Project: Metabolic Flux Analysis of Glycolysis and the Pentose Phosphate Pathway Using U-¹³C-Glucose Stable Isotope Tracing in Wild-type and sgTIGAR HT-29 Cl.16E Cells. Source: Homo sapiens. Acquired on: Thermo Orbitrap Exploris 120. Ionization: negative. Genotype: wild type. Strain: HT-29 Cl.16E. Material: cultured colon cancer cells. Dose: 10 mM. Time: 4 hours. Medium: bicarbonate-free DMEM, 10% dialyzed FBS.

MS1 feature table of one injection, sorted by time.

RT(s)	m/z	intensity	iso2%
408	601.009	6.1e5	9
408	78.959	4.8e5	-
408	613.050	3.3e5	-
408	631.519	3.0e5	-
408	644.987	2.8e5	-
408	300.010	2.0e5	-
408	623.003	1.9e5	-
408	293.997	1.9e5	-
408	296.004	1.8e5	-
408	201.071	1.7e5	-
409	408.012	9.3e5	27
409	197.040	8.3e5	-
409	112.052	6.4e5	-
409	618.020	3.5e5	-
409	622.990	3.0e5	-
409	323.029	2.7e5	-
409	177.023	2.5e5	-
409	89.043	2.1e5	-
409	606.026	2.0e5	-
409	650.003	1.8e5	-
409	178.026	1.7e5	-
409	194.030	1.5e6	-
409	175.016	7.1e5	-
409	118.041	3.6e5	-
409	620.528	2.9e5	-
409	113.016	1.9e6	-
409	612.046	1.2e6	-
409	114.019	1.0e6	-
409	192.023	9.2e5	-
409	173.009	6.1e5	-
409	732.996	3.1e5	-
409	656.010	2.4e5	-
409	236.988	1.9e5	-
409	614.052	3.3e5	-
409	640.002	1.8e5	-
409	726.989	1.7e5	-
410	650.993	5.5e5	-
410	748.971	1.9e5	-
410	135.021	5.4e5	-
411	112.052	6.5e5	-
411	194.906	1.9e6	-
411	195.906	3.2e5	-
411	116.929	8.1e5	-
411	272.883	2.8e5	-
411	141.017	1.8e6	-
415	282.958	1.9e5	-
417	387.026	2.2e5	-
418	305.023	3.3e5	-
423	131.083	1.3e6	-
424	154.947	3.1e5	-
424	154.947	3.3e5	-
424	337.111	2.3e5	-
425	258.082	9.1e5	-
425	231.063	2.8e5	-
425	156.078	1.8e5	-
425	131.083	1.5e6	-
425	255.108	1.3e6	-
425	133.014	5.8e5	-
425	369.198	5.3e5	-
425	193.026	2.1e5	-
425	419.114	2.5e5	-
425	141.017	1.6e6	-
426	501.117	2.2e5	-
427	154.947	2.9e5	-
428	141.017	1.7e6	-
430	141.017	1.8e6	-
438	116.973	2.3e5	-
440	143.991	6.8e5	-
441	223.020	2.4e5	-
441	345.015	1.8e5	-
441	143.991	6.8e5	-
442	116.973	2.4e5	-
448	230.076	6.7e5	-
450	227.101	7.8e5	-
450	230.076	9.0e5	-
451	313.186	2.7e5	-
452	230.076	8.4e5	-
452	131.083	6.4e5	-
454	143.991	4.0e5	-
454	216.060	1.8e5	-
455	141.017	1.6e6	-
455	131.083	6.8e5	-
455	154.947	2.0e5	-
456	143.991	4.2e5	-
457	143.991	4.6e5	-
458	213.086	1.9e5	-
458	141.017	1.7e6	-
460	131.083	4.7e5	-
460	130.087	1.8e5	-
461	141.017	1.7e6	-
464	78.959	1.8e5	-
465	141.017	1.8e6	-
465	143.991	5.7e5	-
466	112.052	5.0e5	-
469	481.977	6.0e5	-
469	503.959	2.7e5	-
470	145.098	3.7e5	-
470	134.895	1.9e5	-
471	143.991	6.0e5	-
472	145.098	3.5e5	-
